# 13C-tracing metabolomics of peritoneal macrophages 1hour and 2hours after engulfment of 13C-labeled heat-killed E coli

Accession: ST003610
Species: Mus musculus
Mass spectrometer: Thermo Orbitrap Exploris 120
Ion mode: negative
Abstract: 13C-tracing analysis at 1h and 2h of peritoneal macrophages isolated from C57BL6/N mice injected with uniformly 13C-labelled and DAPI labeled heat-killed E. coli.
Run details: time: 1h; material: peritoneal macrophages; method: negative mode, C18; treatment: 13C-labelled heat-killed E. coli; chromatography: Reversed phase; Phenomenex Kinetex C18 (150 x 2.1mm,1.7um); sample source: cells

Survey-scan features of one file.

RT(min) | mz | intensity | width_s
0.63 | 173.104 | 1.1e5 | 5
0.63 | 462.956 | 1.1e5 | 2
0.63 | 612.946 | 1.0e5 | 3
0.64 | 634.994 | 5.9e5 | 2
0.64 | 700.940 | 3.7e5 | 3
0.64 | 731.013 | 3.6e5 | 2
0.64 | 456.972 | 3.6e5 | 6
0.64 | 624.965 | 3.0e5 | 2
0.64 | 692.953 | 2.5e5 | 2
0.64 | 855.000 | 2.3e5 | 2
0.64 | 514.931 | 2.0e5 | 2
0.64 | 796.958 | 1.6e5 | 3
0.64 | 590.906 | 1.4e5 | 2
0.64 | 760.940 | 1.3e5 | 3
0.64 | 730.950 | 1.3e5 | 4
0.64 | 380.935 | 1.2e5 | 3
0.64 | 716.914 | 1.0e5 | 2
0.64 | 634.931 | 8.9e4 | 2
0.64 | 142.975 | 1.9e5 | 8
0.64 | 768.927 | 1.5e5 | 5
0.64 | 813.015 | 1.0e5 | 4
0.64 | 568.923 | 7.6e4 | 1
0.65 | 744.966 | 3.3e5 | 3
0.65 | 784.029 | 1.6e5 | 2
0.65 | 80.002 | 1.2e5 | 31
0.65 | 672.908 | 1.1e5 | 5
0.65 | 784.984 | 9.0e4 | 5
0.65 | 238.932 | 8.6e4 | 2
0.65 | 68.014 | 1.7e5 | 4
0.65 | 512.889 | 9.0e4 | 1
0.65 | 184.059 | 4.9e5 | 1
0.66 | 116.072 | 6.3e5 | 1
0.66 | 103.040 | 3.9e5 | 8
0.66 | 187.098 | 3.4e5 | 1
0.66 | 320.971 | 2.2e5 | 5
0.66 | 536.934 | 1.9e5 | 5
0.66 | 444.084 | 1.5e5 | 2
0.66 | 173.009 | 9.4e4 | 1
0.66 | 85.029 | 8.4e4 | 4
0.66 | 156.991 | 4.5e5 | 8
0.66 | 141.013 | 4.5e5 | 4
0.66 | 129.006 | 2.6e5 | 8
0.66 | 306.956 | 1.5e5 | 3
0.66 | 129.056 | 1.5e5 | 2
0.66 | 162.903 | 1.0e5 | 1
0.67 | 212.090 | 4.8e5 | 3
0.67 | 130.087 | 4.2e5 | 6
0.67 | 360.999 | 1.0e5 | 4
0.67 | 238.994 | 9.6e4 | 5
0.67 | 356.001 | 8.2e4 | 3
0.67 | 468.946 | 1.7e5 | 5
0.67 | 509.989 | 1.4e5 | 6
0.67 | 374.943 | 9.2e4 | 1
0.67 | 372.927 | 8.4e4 | 3
0.68 | 277.995 | 3.0e5 | 6
0.68 | 239.078 | 1.6e5 | 3
0.68 | 821.003 | 1.4e5 | 3
0.68 | 575.997 | 1.1e5 | 4
0.68 | 294.094 | 9.6e4 | 3
0.68 | 376.097 | 9.1e4 | 2
0.68 | 579.005 | 8.7e4 | 3
0.68 | 933.015 | 8.4e4 | 2
0.68 | 221.121 | 8.2e4 | 2
0.68 | 947.032 | 8.1e4 | 2
0.68 | 263.980 | 7.4e4 | 4
0.68 | 486.920 | 6.6e4 | 5
0.68 | 680.957 | 6.3e4 | 3
0.68 | 211.009 | 6.1e4 | 3
0.68 | 538.975 | 4.2e5 | 2
0.68 | 792.972 | 3.5e5 | 2
0.68 | 374.969 | 3.4e5 | 6
0.68 | 754.995 | 2.4e5 | 3
0.68 | 851.013 | 2.3e5 | 2
0.68 | 524.959 | 2.0e5 | 3
0.68 | 888.990 | 2.0e5 | 3
0.68 | 442.956 | 1.2e5 | 5
0.68 | 798.999 | 1.2e5 | 2
0.68 | 121.030 | 1.2e5 | 18
0.68 | 643.984 | 1.2e5 | 3
0.68 | 496.010 | 8.9e4 | 4
0.68 | 67.223 | 7.6e4 | 5
0.68 | 692.973 | 6.5e4 | 2
0.68 | 158.989 | 6.1e4 | 4
0.68 | 397.975 | 6.1e4 | 4
0.68 | 264.016 | 6.0e4 | 4
0.69 | 672.992 | 5.3e5 | 6
0.69 | 509.022 | 5.2e5 | 4
0.69 | 806.987 | 3.0e5 | 3
0.69 | 577.009 | 2.4e5 | 3
0.69 | 562.994 | 1.7e5 | 3
0.69 | 181.072 | 1.7e5 | 4
0.69 | 591.025 | 1.7e5 | 4
0.69 | 688.966 | 1.4e5 | 3
0.69 | 658.955 | 1.4e5 | 2
0.69 | 124.002 | 1.3e5 | 6
0.69 | 561.981 | 1.2e5 | 3
0.69 | 292.966 | 1.2e5 | 4
0.69 | 698.946 | 1.1e5 | 2
0.69 | 360.953 | 1.1e5 | 2
0.69 | 919.001 | 1.0e5 | 1
0.69 | 822.960 | 9.4e4 | 2
0.69 | 524.995 | 9.2e4 | 2
0.69 | 703.028 | 9.2e4 | 2
0.69 | 497.002 | 9.0e4 | 4
0.69 | 414.961 | 8.8e4 | 4
0.69 | 471.991 | 8.0e4 | 4
0.69 | 452.020 | 7.8e4 | 2
0.69 | 454.992 | 7.8e4 | 2
0.69 | 547.966 | 7.6e4 | 4
0.69 | 635.013 | 7.5e4 | 1
0.69 | 866.986 | 6.7e4 | 2
0.69 | 769.010 | 4.2e5 | 6
0.69 | 710.969 | 4.2e5 | 3
0.69 | 141.021 | 3.7e5 | 3
0.69 | 306.981 | 3.7e5 | 6
0.69 | 412.967 | 3.2e5 | 4
0.69 | 134.047 | 3.1e5 | 4
0.69 | 658.976 | 2.6e5 | 3
0.69 | 874.974 | 1.9e5 | 4
0.69 | 836.998 | 1.6e5 | 2
0.69 | 606.963 | 1.5e5 | 3
0.69 | 346.019 | 1.5e5 | 4
0.69 | 682.938 | 1.4e5 | 3
0.69 | 644.960 | 1.2e5 | 3
0.69 | 562.957 | 1.1e5 | 2
0.69 | 822.983 | 1.0e5 | 3
0.69 | 764.940 | 1.0e5 | 3
0.69 | 635.973 | 9.6e4 | 2
0.69 | 846.943 | 8.4e4 | 3
0.69 | 98.025 | 7.9e4 | 8
0.69 | 647.953 | 7.3e4 | 1
0.69 | 291.018 | 6.2e4 | 3
0.70 | 495.006 | 6.4e5 | 4
0.70 | 248.997 | 5.0e5 | 5
0.70 | 724.984 | 4.3e5 | 3
0.70 | 494.970 | 3.7e5 | 3
0.70 | 656.997 | 3.4e5 | 4
0.70 | 576.973 | 3.0e5 | 3
0.70 | 739.000 | 2.3e5 | 3
0.70 | 614.950 | 2.3e5 | 4
0.70 | 93.021 | 1.9e5 | 36
0.70 | 248.960 | 1.8e5 | 4
0.70 | 466.975 | 1.7e5 | 4
0.70 | 740.979 | 1.4e5 | 4
0.70 | 614.986 | 1.1e5 | 4
0.70 | 726.963 | 1.0e5 | 1
0.70 | 87.045 | 8.8e4 | 4
0.70 | 956.976 | 8.6e4 | 4
0.70 | 808.945 | 8.6e4 | 3
0.70 | 389.988 | 8.3e4 | 3
0.70 | 748.946 | 8.1e4 | 2
0.70 | 912.952 | 7.5e4 | 2
0.70 | 553.012 | 7.3e4 | 4
0.70 | 380.935 | 6.1e4 | 2
0.70 | 642.981 | 6.1e5 | 3
0.70 | 398.988 | 4.8e5 | 5
0.70 | 330.964 | 3.3e5 | 4
0.70 | 696.953 | 2.6e5 | 3
0.70 | 778.956 | 2.5e5 | 3
0.70 | 442.993 | 1.5e5 | 3
0.70 | 860.958 | 1.3e5 | 3
0.70 | 644.940 | 1.3e5 | 2
0.70 | 740.958 | 1.2e5 | 2
0.70 | 942.962 | 1.2e5 | 2
0.70 | 726.942 | 1.1e5 | 4
0.70 | 562.936 | 1.1e5 | 4
0.70 | 510.980 | 1.0e5 | 4
0.70 | 816.933 | 9.0e4 | 2
0.70 | 450.980 | 8.8e4 | 4
0.70 | 672.972 | 8.5e4 | 5
0.70 | 96.020 | 8.2e4 | 5
0.70 | 696.989 | 8.2e4 | 3
0.70 | 630.924 | 7.8e4 | 4
0.70 | 830.948 | 7.6e4 | 2
0.70 | 510.944 | 7.0e4 | 2
0.70 | 478.975 | 6.1e5 | 4
0.70 | 396.972 | 6.0e5 | 4
0.70 | 546.962 | 5.3e5 | 4
0.70 | 410.987 | 5.2e5 | 4
0.70 | 574.994 | 5.1e5 | 4
0.70 | 628.965 | 4.9e5 | 4
0.70 | 480.991 | 4.3e5 | 4
0.70 | 492.991 | 4.0e5 | 4
0.70 | 464.959 | 3.9e5 | 4
0.70 | 532.947 | 2.7e5 | 4
0.70 | 384.972 | 2.3e5 | 4
0.70 | 180.973 | 2.3e5 | 8
0.70 | 576.952 | 1.9e5 | 3
0.70 | 600.971 | 1.8e5 | 3
0.70 | 346.974 | 1.7e5 | 3
0.70 | 360.989 | 1.7e5 | 3
0.70 | 518.967 | 1.6e5 | 3
0.70 | 600.934 | 1.5e5 | 3
0.70 | 668.958 | 1.5e5 | 2
0.70 | 428.977 | 1.3e5 | 4
0.70 | 590.967 | 1.2e5 | 4
0.70 | 682.974 | 1.2e5 | 3
0.70 | 480.933 | 1.0e5 | 4
0.70 | 532.983 | 1.0e5 | 3
0.70 | 161.022 | 1.0e5 | 45
0.70 | 898.935 | 9.3e4 | 3
0.70 | 712.927 | 8.8e4 | 3
0.70 | 398.951 | 7.6e4 | 2
0.70 | 638.911 | 6.7e4 | 3
0.71 | 316.984 | 5.6e5 | 5
0.71 | 130.944 | 5.5e5 | 5
0.71 | 586.955 | 1.7e5 | 4
0.71 | 494.949 | 1.0e5 | 5
0.71 | 802.917 | 9.4e4 | 1
0.71 | 158.939 | 1.2e5 | 2
0.71 | 480.954 | 1.1e5 | 4
0.71 | 311.981 | 8.1e4 | 3
0.71 | 652.927 | 6.8e4 | 2
0.72 | 328.984 | 3.1e5 | 4
0.72 | 131.944 | 9.2e4 | 2
0.72 | 479.978 | 7.7e4 | 3
0.72 | 101.934 | 6.8e4 | 5
0.72 | 283.029 | 6.6e4 | 2
0.72 | 332.958 | 6.5e4 | 4
0.72 | 125.022 | 6.4e4 | 3
0.72 | 100.934 | 5.6e5 | 5
0.72 | 368.977 | 8.5e4 | 2
0.72 | 654.942 | 8.0e4 | 3
0.73 | 166.994 | 5.9e5 | 6
0.73 | 450.944 | 2.3e5 | 3
0.73 | 302.969 | 1.8e5 | 5
0.73 | 152.978 | 1.5e5 | 3
0.73 | 504.952 | 1.4e5 | 4
0.73 | 436.964 | 1.2e5 | 4
0.73 | 286.974 | 8.5e4 | 5
0.73 | 398.930 | 7.3e4 | 2
0.73 | 368.940 | 1.6e5 | 3
0.73 | 518.931 | 1.2e5 | 3
0.73 | 572.939 | 8.7e4 | 4
0.73 | 370.956 | 6.7e4 | 2
0.73 | 288.953 | 6.5e4 | 2
0.73 | 466.917 | 6.1e4 | 1
0.73 | 129.976 | 6.0e4 | 3
0.74 | 84.991 | 5.9e5 | 4
0.74 | 232.966 | 4.6e5 | 3
0.74 | 382.956 | 3.9e5 | 4
0.74 | 246.981 | 3.5e5 | 4
0.74 | 115.921 | 2.9e5 | 5
0.74 | 300.953 | 2.2e5 | 4
0.74 | 234.981 | 2.0e5 | 5
0.74 | 354.961 | 1.3e5 | 4
0.74 | 173.009 | 1.2e5 | 3
0.74 | 490.936 | 1.2e5 | 2
0.74 | 422.949 | 1.1e5 | 3
0.74 | 159.894 | 1.1e5 | 8
0.74 | 408.933 | 8.9e4 | 3
0.74 | 330.943 | 7.4e4 | 3
0.74 | 558.923 | 6.0e4 | 2
0.74 | 78.919 | 4.2e5 | 3
0.74 | 314.969 | 3.5e5 | 4
0.74 | 177.968 | 1.1e5 | 6
0.74 | 151.026 | 7.0e4 | 3
0.74 | 436.928 | 6.9e4 | 3
0.74 | 218.950 | 2.2e5 | 2
0.74 | 340.945 | 1.0e5 | 2
0.74 | 132.923 | 1.0e5 | 2
0.74 | 164.895 | 7.5e4 | 4
0.74 | 286.937 | 7.5e4 | 2
0.74 | 258.942 | 7.3e4 | 2
0.74 | 338.930 | 6.1e4 | 2
0.75 | 181.010 | 3.7e5 | 2
0.75 | 160.936 | 1.6e5 | 1
0.75 | 204.971 | 1.4e5 | 4
0.75 | 190.955 | 1.4e5 | 2
0.75 | 272.958 | 1.2e5 | 3
0.75 | 94.981 | 1.1e5 | 22
0.75 | 126.965 | 4.4e5 | 2
0.75 | 78.919 | 3.9e5 | 4
0.75 | 103.040 | 2.8e5 | 1
0.76 | 201.025 | 1.3e5 | 4
0.76 | 195.906 | 1.6e5 | 9
0.76 | 143.916 | 9.9e4 | 2
0.77 | 130.087 | 3.7e5 | 3
0.77 | 103.040 | 2.8e5 | 3
0.77 | 117.929 | 2.4e5 | 5
0.77 | 118.927 | 6.1e4 | 5
0.77 | 192.911 | 6.1e4 | 8
0.79 | 187.010 | 1.2e5 | 4
0.79 | 80.917 | 3.9e5 | 2
0.79 | 101.024 | 1.5e5 | 3
0.79 | 164.896 | 8.2e4 | 3
0.80 | 112.986 | 5.4e5 | 7
0.80 | 159.894 | 1.2e5 | 5
0.80 | 201.026 | 1.6e5 | 15
0.81 | 162.894 | 1.9e5 | 2
0.81 | 187.010 | 1.2e5 | 1
0.82 | 234.976 | 4.9e5 | 7
0.82 | 80.917 | 3.8e5 | 2
0.82 | 98.025 | 6.2e4 | 1
0.83 | 126.965 | 4.4e5 | 2
0.83 | 103.040 | 2.6e5 | 2
0.83 | 101.024 | 1.4e5 | 1
0.83 | 187.010 | 1.1e5 | 1
0.84 | 136.892 | 2.5e5 | 9
0.84 | 162.893 | 2.0e5 | 12
0.84 | 135.895 | 9.7e4 | 34
0.84 | 117.929 | 2.4e5 | 7
0.84 | 101.024 | 1.5e5 | 1
0.84 | 187.010 | 1.1e5 | 2
0.85 | 78.919 | 3.7e5 | 6
0.85 | 83.025 | 2.7e5 | 4
0.85 | 114.934 | 1.2e5 | 7
0.85 | 98.025 | 8.4e4 | 4
0.85 | 68.014 | 1.4e5 | 11
0.87 | 83.025 | 2.8e5 | 4
0.87 | 114.934 | 1.0e5 | 2
0.88 | 160.893 | 1.4e5 | 13
0.88 | 159.894 | 1.3e5 | 31
0.88 | 80.917 | 3.9e5 | 1
0.88 | 120.032 | 2.9e5 | 17
0.88 | 234.976 | 5.5e5 | 4
0.89 | 156.895 | 1.1e5 | 21
0.89 | 118.927 | 6.0e4 | 2
0.90 | 126.965 | 4.4e5 | 4
0.91 | 126.965 | 4.3e5 | 1
0.92 | 80.917 | 3.8e5 | 3
0.92 | 166.994 | 9.7e4 | 9
0.92 | 92.928 | 7.1e4 | 57
0.92 | 118.927 | 6.5e4 | 2
0.92 | 112.986 | 3.8e5 | 4
0.92 | 101.024 | 1.4e5 | 6
0.92 | 164.896 | 8.7e4 | 34
0.94 | 96.970 | 4.9e5 | 3
0.94 | 114.934 | 9.7e4 | 3
0.94 | 98.025 | 7.6e4 | 6
0.94 | 158.893 | 7.8e4 | 18
0.94 | 118.927 | 6.1e4 | 4
0.95 | 117.929 | 2.3e5 | 6
0.96 | 114.934 | 9.9e4 | 1
0.97 | 234.976 | 5.6e5 | 4
0.98 | 112.986 | 3.7e5 | 3
0.98 | 68.014 | 1.2e5 | 1
0.98 | 84.991 | 8.9e4 | 29
0.98 | 115.040 | 8.7e4 | 11
0.98 | 96.960 | 7.1e4 | 32
0.98 | 78.919 | 3.7e5 | 5
0.98 | 164.072 | 1.2e5 | 2
0.99 | 114.934 | 1.1e5 | 4
1.00 | 103.040 | 2.8e5 | 6
1.00 | 177.968 | 2.2e5 | 16
1.00 | 98.025 | 8.5e4 | 3
1.00 | 126.965 | 4.4e5 | 2
1.00 | 80.917 | 3.8e5 | 2
1.00 | 68.014 | 1.6e5 | 2
1.02 | 101.024 | 1.4e5 | 5
1.02 | 126.965 | 4.2e5 | 1
1.04 | 234.976 | 5.8e5 | 5
1.04 | 174.955 | 1.2e5 | 20
1.05 | 98.025 | 7.1e4 | 1
1.05 | 112.986 | 3.6e5 | 5
1.05 | 136.892 | 2.8e5 | 10
1.06 | 155.002 | 7.1e4 | 22
1.06 | 126.965 | 4.4e5 | 4
1.06 | 101.024 | 1.4e5 | 2
1.06 | 68.014 | 1.3e5 | 4
1.06 | 132.923 | 8.6e4 | 19
1.06 | 109.041 | 6.8e4 | 13
1.07 | 234.976 | 6.2e5 | 3
1.07 | 83.025 | 3.1e5 | 11
1.07 | 118.927 | 6.1e4 | 3
1.08 | 120.032 | 2.8e5 | 10
1.09 | 78.919 | 3.9e5 | 5
1.09 | 80.917 | 3.8e5 | 5
1.10 | 114.934 | 1.1e5 | 8
1.11 | 121.030 | 6.6e4 | 25
1.11 | 126.965 | 4.4e5 | 2
1.11 | 68.014 | 1.5e5 | 7
1.11 | 234.976 | 6.0e5 | 2
1.11 | 158.893 | 7.2e4 | 9
1.12 | 194.906 | 4.6e5 | 24
1.12 | 96.970 | 3.5e5 | 3
1.13 | 164.072 | 4.3e5 | 13
1.13 | 160.893 | 1.4e5 | 12
1.15 | 234.976 | 6.2e5 | 2
1.15 | 96.970 | 3.3e5 | 2
1.15 | 112.986 | 3.1e5 | 2
1.15 | 93.021 | 1.2e5 | 15
1.16 | 126.965 | 4.3e5 | 2
1.16 | 117.929 | 2.4e5 | 27
1.16 | 101.024 | 1.4e5 | 4
1.16 | 78.919 | 3.8e5 | 3
1.16 | 80.002 | 7.6e4 | 8
1.17 | 80.917 | 3.9e5 | 4
1.17 | 136.892 | 2.5e5 | 4
1.17 | 147.959 | 7.0e4 | 2
1.18 | 98.025 | 1.0e5 | 5
1.18 | 161.894 | 8.2e4 | 47
1.19 | 101.024 | 1.4e5 | 5
1.20 | 126.965 | 4.3e5 | 5
1.20 | 114.934 | 1.1e5 | 3
1.20 | 115.040 | 9.4e4 | 12
1.20 | 132.923 | 8.4e4 | 5
1.20 | 240.871 | 8.0e4 | 52
1.21 | 234.976 | 6.1e5 | 3
1.21 | 83.025 | 2.8e5 | 2
